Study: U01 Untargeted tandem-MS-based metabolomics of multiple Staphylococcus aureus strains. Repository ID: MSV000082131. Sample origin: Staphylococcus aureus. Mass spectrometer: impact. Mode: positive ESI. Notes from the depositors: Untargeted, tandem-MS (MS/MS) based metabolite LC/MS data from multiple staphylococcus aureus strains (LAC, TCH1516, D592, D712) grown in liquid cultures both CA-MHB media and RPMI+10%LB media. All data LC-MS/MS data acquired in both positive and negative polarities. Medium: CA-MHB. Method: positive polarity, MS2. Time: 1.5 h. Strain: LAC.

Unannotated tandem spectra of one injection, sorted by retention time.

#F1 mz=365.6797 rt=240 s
high (> 33 %): m/z 244.1644 167.0795 217.1333
mid (8–33 %): m/z 147.1102 130.0837 226.1541 245.1672 129.0998 245.1273
low (≤ 8 %): m/z 120.0777 122.0573 168.0813 139.0853 195.0764

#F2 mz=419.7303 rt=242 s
high (> 33 %): m/z 230.1148 155.0816 217.1343 183.1501 337.2254 245.1296 213.0887 252.1354
mid (8–33 %): m/z 399.2062 240.1733 365.2204 127.0862 133.0601 338.2299

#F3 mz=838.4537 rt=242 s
high (> 33 %): m/z 594.3333 838.4604 365.2220 337.2263 230.1152
mid (8–33 %): m/z 595.3373 609.3478 245.1309 252.1366 183.1507 366.2252 338.2294 155.0823 610.3524

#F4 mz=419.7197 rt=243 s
high (> 33 %): m/z 155.0800 230.1138 217.1347 183.1494
mid (8–33 %): m/z 245.1275 337.2345 252.1387 213.0898 127.0844 240.1677 399.2137 120.0792 133.0598 337.2887

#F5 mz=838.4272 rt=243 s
high (> 33 %): m/z 838.4329 594.3093 365.2097 337.2188
mid (8–33 %): m/z 230.1127 595.3132 609.3264 183.1476 245.1234 366.2153 252.1288 338.2217 155.0819 610.3242

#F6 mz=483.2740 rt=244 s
high (> 33 %): m/z 215.1408 183.1466 211.1426
mid (8–33 %): m/z 308.1885 216.1351 195.1115 409.2385 391.2422 155.0842 294.1862 230.1102 426.2727 126.0543 312.1916

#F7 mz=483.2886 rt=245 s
high (> 33 %): m/z 215.1358
mid (8–33 %): m/z 183.1485 211.1441 216.1416 308.1954 391.2415 409.2412 312.1874 426.2684 308.1557
low (≤ 8 %): m/z 126.0501 365.2100 294.1760 195.1167

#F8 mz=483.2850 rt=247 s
high (> 33 %): m/z 215.1320
mid (8–33 %): m/z 183.1526 211.1425 308.2058 409.2441 409.2006 216.1476 312.2069 391.2200 426.2829 294.1991 217.1404 216.1015 86.0926

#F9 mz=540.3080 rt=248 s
high (> 33 %): m/z 215.1329 200.1351
mid (8–33 %): m/z 155.1144 183.1117 308.1887 409.2305 183.1407 211.1429 216.1348 537.2787 141.0972 391.2298 195.1074 228.1231

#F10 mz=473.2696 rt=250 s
high (> 33 %): m/z 229.1481
mid (8–33 %): m/z 217.1273 229.2444 229.0492 230.1493 245.1188
low (≤ 8 %): m/z 217.2318 376.2166 217.0571 218.1369 183.1466 120.0750 120.0338 120.1230

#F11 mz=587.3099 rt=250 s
high (> 33 %): m/z 286.1697 183.1497 211.1413 155.0816 127.0854
mid (8–33 %): m/z 284.1333 287.1781 229.1526 189.1250 302.1477 217.1332 245.1151 399.2073 587.3174

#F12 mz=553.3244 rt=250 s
high (> 33 %): m/z 229.1526 326.2052 200.1397
mid (8–33 %): m/z 326.1092 326.3439 229.2101 200.1053 327.1978 230.1629 326.0336 183.1097 228.1339 155.1205 229.2491

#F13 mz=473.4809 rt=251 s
high (> 33 %): m/z 229.1531 217.1339
mid (8–33 %): m/z 230.1566 120.0752 217.0538 245.1167 217.2027
low (≤ 8 %): m/z 183.1482 218.1317 376.2042 218.1593 217.2581 230.2372 245.2096

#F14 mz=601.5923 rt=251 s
high (> 33 %): m/z 300.1870 183.1439 211.1365
mid (8–33 %): m/z 155.0744 284.1348 203.1327 302.1435 301.1916 127.0800 399.2043 277.1667 447.2562
low (≤ 8 %): m/z 484.2845 217.1244

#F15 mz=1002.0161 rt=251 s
high (> 33 %): m/z 581.3646 730.3749 787.3942 421.1723 617.2943 731.3782 582.3675
mid (8–33 %): m/z 292.1315 788.3992 215.1404 310.2122 197.1281 710.4048 385.2421

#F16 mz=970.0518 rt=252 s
high (> 33 %): m/z 428.2068 966.5583 967.5615
mid (8–33 %): m/z 429.2106 752.4256 331.1600 751.3466 838.4175 428.0966 751.4091 853.4658
low (≤ 8 %): m/z 575.2748 628.2875 753.4246

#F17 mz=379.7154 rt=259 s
high (> 33 %): m/z 217.1300 245.1263 227.0994 199.1047
mid (8–33 %): m/z 268.1620 183.1106 120.0789 171.1101 229.1167 143.1162 344.1767 218.1329 141.1003 169.1321

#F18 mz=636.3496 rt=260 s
high (> 33 %): m/z 233.1259 261.1201 376.1818
mid (8–33 %): m/z 279.1310 233.1606 261.1553 234.1291 120.0787 262.1232 136.0736 116.0694
low (≤ 8 %): m/z 377.1844 358.2082 211.1422

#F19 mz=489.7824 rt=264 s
high (> 33 %): m/z 229.1531 340.1586 226.1199 173.1257 326.2070 453.2452
mid (8–33 %): m/z 425.2582 312.1639 327.2221 230.1585 341.1593 243.1110 323.1402 198.1267

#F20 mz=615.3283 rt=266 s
high (> 33 %): m/z 359.1922 136.0743 217.1316 235.1432 337.2225 365.2185 262.1376 155.0809
mid (8–33 %): m/z 245.1263 252.1333 183.1477 263.1380 360.1916 147.1127

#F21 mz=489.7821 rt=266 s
high (> 33 %): m/z 229.1536 340.1592 226.1195 173.1282 326.2025
mid (8–33 %): m/z 453.2422 198.1236 425.2495 341.1599 115.0844 227.1202 230.1544 243.1069 327.2078

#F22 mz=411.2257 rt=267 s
high (> 33 %): m/z 169.1317 215.1368 197.1277
mid (8–33 %): m/z 367.2315 195.0708 167.0814 155.0786 338.1283 84.0424 272.1526 213.0832 241.0868 216.1382 292.1291

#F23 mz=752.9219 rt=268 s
high (> 33 %): m/z 215.1391 340.1631
mid (8–33 %): m/z 453.2466 226.1191 653.3626 638.3531 635.3512 425.2509 216.1422 537.3102 316.1850 341.1639 409.2411 308.1980

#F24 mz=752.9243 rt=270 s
high (> 33 %): m/z 215.1390 340.1611
mid (8–33 %): m/z 453.2499 653.3669 226.1180 638.3545 316.1894 635.3560 425.2536 216.1419 636.3473 654.3684 620.3429 639.3608

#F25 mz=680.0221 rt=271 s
high (> 33 %): m/z 527.2751 226.1210 205.1209 266.1247 323.1713 120.0759 419.7237 430.2238 363.1744 314.6603 244.1338 278.1519
mid (8–33 %): m/z 212.1448 315.1600

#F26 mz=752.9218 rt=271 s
high (> 33 %): m/z 215.1392 340.1620
mid (8–33 %): m/z 453.2482 226.1189 638.3535 653.3651 425.2508 316.1874 216.1425 537.3052 635.3557 636.3435 522.2694
low (≤ 8 %): m/z 620.3421

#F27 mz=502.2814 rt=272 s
high (> 33 %): m/z 173.1305 215.1417 226.1190 340.1642 230.1143 183.1495 155.0807
mid (8–33 %): m/z 213.0903 453.2419 294.1848 217.1353 136.0772 115.0886 211.1448

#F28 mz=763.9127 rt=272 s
high (> 33 %): m/z 215.1410 226.1160 663.8666
mid (8–33 %): m/z 340.1623 357.2147 664.3649 229.1502 453.2426 173.1324 653.3759 316.1859 638.3633 261.1258 216.1446

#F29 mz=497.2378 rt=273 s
high (> 33 %): m/z 116.0694 136.0740 230.0820 233.1319 358.1374
mid (8–33 %): m/z 247.1065 185.0558 261.1200 248.1387 341.1176 244.0939 279.1340 359.1241 248.1096

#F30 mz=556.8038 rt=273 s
high (> 33 %): m/z 342.1795 227.1005 229.1514 245.1302 455.2728 217.1326 171.1457 199.1121 332.1465 263.1377 120.0787 472.2875 427.2787 360.1917
